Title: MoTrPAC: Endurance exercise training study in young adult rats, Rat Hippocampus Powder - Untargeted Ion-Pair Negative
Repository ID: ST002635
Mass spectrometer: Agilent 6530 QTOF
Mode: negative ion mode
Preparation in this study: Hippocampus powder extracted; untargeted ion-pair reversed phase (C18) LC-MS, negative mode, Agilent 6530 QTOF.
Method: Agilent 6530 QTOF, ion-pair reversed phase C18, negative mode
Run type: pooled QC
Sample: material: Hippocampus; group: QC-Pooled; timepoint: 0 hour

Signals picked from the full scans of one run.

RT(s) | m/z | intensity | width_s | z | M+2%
414 | 166.018 | 1.2e4 | 7 | - | -
418 | 356.953 | 6.4e3 | 8 | - | -
418 | 1031.986 | 5.6e3 | 11 | 1 | -
419 | 244.960 | 6.7e3 | 9 | - | -
419 | 596.902 | 4.8e3 | 9 | - | -
420 | 484.910 | 5.1e3 | 9 | - | -
430 | 796.077 | 1.8e4 | 8 | 1 | 9
431 | 774.095 | 8.5e4 | 7 | 1 | 8
431 | 834.115 | 7.4e3 | 9 | 1 | 15
431 | 906.136 | 5.3e3 | 7 | 1 | 20
432 | 662.102 | 3.5e5 | 8 | 1 | 6
432 | 540.054 | 2.0e5 | 8 | 1 | 4
432 | 993.657 | 5.2e4 | 7 | 2 | -
432 | 760.078 | 3.9e4 | 9 | 1 | 11
432 | 1004.647 | 1.1e4 | 8 | 2 | -
432 | 762.028 | 9.5e3 | 10 | 1 | -
433 | 562.036 | 7.9e3 | 9 | - | -
433 | 782.060 | 5.1e3 | 11 | 1 | -
434 | 744.105 | 2.3e4 | 11 | 1 | 10
434 | 684.084 | 1.8e4 | 11 | 1 | 11
435 | 644.038 | 7.0e3 | 9 | 1 | -
435 | 196.029 | 5.5e3 | 7 | - | -
437 | 725.097 | 1.1e4 | 10 | 1 | 10
437 | 747.080 | 5.6e3 | 7 | 1 | -
438 | 985.152 | 3.5e4 | 6 | 1 | 11
438 | 922.130 | 1.8e4 | 7 | 1 | 9
439 | 1007.134 | 1.4e4 | 6 | 1 | 15
439 | 944.112 | 7.4e3 | 7 | 1 | 16
440 | 645.096 | 7.2e3 | 8 | 1 | -
441 | 582.074 | 9.0e3 | 8 | 1 | -
441 | 519.052 | 4.7e3 | 8 | 1 | -
444 | 146.966 | 7.9e3 | 12 | - | -
451 | 601.106 | 6.8e3 | 7 | 1 | 13
451 | 459.031 | 4.9e3 | 8 | - | -
451 | 481.011 | 4.8e3 | 9 | - | -
452 | 281.081 | 5.1e3 | 9 | - | -
452 | 229.012 | 4.9e3 | 12 | - | -
453 | 550.112 | 6.7e3 | 6 | 1 | -
455 | 208.028 | 6.3e3 | 5 | - | -
462 | 130.944 | 4.7e3 | 17 | - | -
463 | 325.014 | 1.1e4 | 7 | 1 | 14
464 | 585.043 | 7.5e3 | 8 | 1 | -
464 | 607.027 | 5.0e3 | 8 | - | -
465 | 259.022 | 5.9e3 | 9 | - | -
466 | 519.052 | 1.1e4 | 7 | 1 | 8
470 | 980.017 | 3.6e5 | 4 | 1 | 5
470 | 982.991 | 1.7e5 | 4 | 1 | 4
470 | 955.972 | 2.8e4 | 4 | 1 | 31
470 | 1033.988 | 2.1e4 | 5 | - | -
470 | 1051.947 | 1.8e4 | 4 | 1 | 14
470 | 1003.955 | 1.1e4 | 3 | - | -
470 | 1037.929 | 7.1e3 | 4 | 1 | -
470 | 1062.017 | 4.8e3 | 4 | 1 | -
473 | 583.058 | 2.5e4 | 7 | 1 | -
473 | 449.058 | 8.6e3 | 6 | 1 | -
473 | 345.011 | 7.0e3 | 7 | - | -
473 | 929.076 | 6.3e3 | 7 | 1 | 29
473 | 951.058 | 6.0e3 | 7 | 1 | -
473 | 605.040 | 5.3e3 | 8 | 1 | -
474 | 647.065 | 1.7e5 | 6 | 1 | 7
474 | 669.046 | 2.5e4 | 6 | 1 | -
474 | 993.081 | 1.9e4 | 6 | 1 | 15
474 | 971.100 | 1.8e4 | 6 | 1 | 18
474 | 1015.064 | 1.3e4 | 6 | 1 | 17
474 | 408.007 | 9.3e3 | 7 | 1 | -
474 | 422.954 | 5.9e3 | 7 | - | -
475 | 323.029 | 1.7e4 | 7 | 1 | -
475 | 754.024 | 5.7e3 | 9 | 1 | 12
476 | 420.998 | 5.3e3 | 6 | - | -
479 | 1034.084 | 6.2e3 | 4 | 1 | 14
479 | 708.035 | 5.9e3 | 3 | - | -
479 | 1056.066 | 5.8e3 | 4 | 1 | -
479 | 1071.076 | 5.0e3 | 4 | 1 | -
480 | 671.044 | 4.0e4 | 7 | 1 | 7
480 | 686.055 | 3.8e4 | 5 | 1 | 7
480 | 980.973 | 9.4e3 | 6 | - | -
480 | 1049.096 | 5.2e3 | 5 | 1 | -
481 | 1080.076 | 1.6e4 | 6 | - | -
481 | 1102.056 | 7.0e3 | 6 | 1 | -
482 | 695.054 | 5.2e4 | 5 | 1 | 6
482 | 1058.095 | 2.4e4 | 5 | 1 | 13
483 | 710.065 | 1.7e5 | 5 | 1 | -
483 | 725.075 | 1.6e5 | 4 | - | -
483 | 1073.105 | 6.4e4 | 5 | 1 | 12
483 | 1088.115 | 4.8e4 | 4 | - | -
483 | 1095.086 | 3.2e4 | 5 | - | -
483 | 347.024 | 2.1e4 | 6 | - | -
483 | 1117.066 | 1.7e4 | 5 | 1 | -
483 | 1090.120 | 6.3e3 | 5 | 1 | -
483 | 1080.612 | 5.4e3 | 4 | - | -
486 | 817.058 | 5.1e3 | 5 | 1 | -
487 | 832.068 | 7.4e3 | 6 | 1 | -
490 | 146.966 | 1.1e4 | 21 | - | -
495 | 554.203 | 7.2e3 | 8 | 1 | -
500 | 61.989 | 7.7e3 | 12 | - | -
510 | 444.029 | 6.9e3 | 12 | - | -
510 | 1073.155 | 6.5e3 | 10 | 2 | -
510 | 1086.150 | 4.8e3 | 13 | - | -
511 | 715.100 | 8.7e4 | 12 | 1 | -
511 | 428.059 | 2.7e4 | 14 | 1 | -
